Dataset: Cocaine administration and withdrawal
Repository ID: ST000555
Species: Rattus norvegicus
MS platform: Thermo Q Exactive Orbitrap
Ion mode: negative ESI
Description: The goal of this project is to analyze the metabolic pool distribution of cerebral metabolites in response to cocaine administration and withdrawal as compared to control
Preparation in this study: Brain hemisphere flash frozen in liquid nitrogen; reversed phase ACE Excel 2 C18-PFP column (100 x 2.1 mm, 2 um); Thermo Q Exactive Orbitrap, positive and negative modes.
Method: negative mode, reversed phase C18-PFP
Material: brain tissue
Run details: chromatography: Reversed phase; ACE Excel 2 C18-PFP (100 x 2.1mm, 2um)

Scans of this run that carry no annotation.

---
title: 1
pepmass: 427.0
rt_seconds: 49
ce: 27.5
mz: [173.2,131.1]
intensity: [1.000,0.033]

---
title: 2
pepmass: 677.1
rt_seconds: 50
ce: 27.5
mz: [503.1,341.0,424.8,221.0,280.9,323.1,485.0,383.1,442.8]
intensity: [1.000,0.449,0.173,0.048,0.040,0.040,0.037,0.030,0.021]

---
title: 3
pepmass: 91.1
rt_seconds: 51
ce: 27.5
mz: [90.9,70.9,58.9,89.0]
intensity: [1.000,0.085,0.058,0.036]

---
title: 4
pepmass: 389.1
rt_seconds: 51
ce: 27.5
mz: [372.0,165.0,285.1,328.1]
intensity: [1.000,0.502,0.354,0.162]

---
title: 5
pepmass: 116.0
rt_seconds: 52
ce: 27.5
mz: [116.0]
intensity: [1.000]

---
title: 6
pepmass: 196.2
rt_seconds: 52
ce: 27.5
mz: [154.0,134.0,165.0,178.0,110.1,155.1,152.0,128.9,135.0]
intensity: [1.000,0.248,0.192,0.128,0.058,0.037,0.033,0.027,0.020]

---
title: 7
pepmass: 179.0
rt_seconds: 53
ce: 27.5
mz: [178.9,135.9,151.0,160.9,134.9,143.0,136.9]
intensity: [1.000,0.290,0.024,0.022,0.017,0.014,0.011]

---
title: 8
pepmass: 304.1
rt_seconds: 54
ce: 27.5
mz: [224.0,109.9,206.0,225.1,222.0,260.1,149.0,175.9,193.0,180.1,177.9]
intensity: [1.000,0.578,0.104,0.083,0.076,0.040,0.040,0.035,0.027,0.021,0.020]

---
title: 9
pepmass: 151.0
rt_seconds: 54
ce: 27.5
mz: [150.9,108.0,74.0]
intensity: [1.000,0.063,0.005]

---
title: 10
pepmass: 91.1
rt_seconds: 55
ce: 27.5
mz: [91.0,71.0,59.0,89.0]
intensity: [1.000,0.083,0.076,0.055]

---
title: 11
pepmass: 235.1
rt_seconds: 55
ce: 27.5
mz: [123.9,107.0,171.0,235.0,127.0,153.0,189.9,191.0,220.2,81.0,207.0,78.9,172.1,125.1]
intensity: [1.000,0.698,0.345,0.245,0.176,0.107,0.073,0.063,0.058,0.058,0.049,0.042,0.031,0.028]

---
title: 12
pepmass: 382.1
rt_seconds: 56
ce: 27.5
mz: [206.0,250.0,266.1,134.0,207.1,364.0,115.0,251.1,232.0]
intensity: [1.000,0.302,0.147,0.140,0.080,0.050,0.045,0.031,0.029]
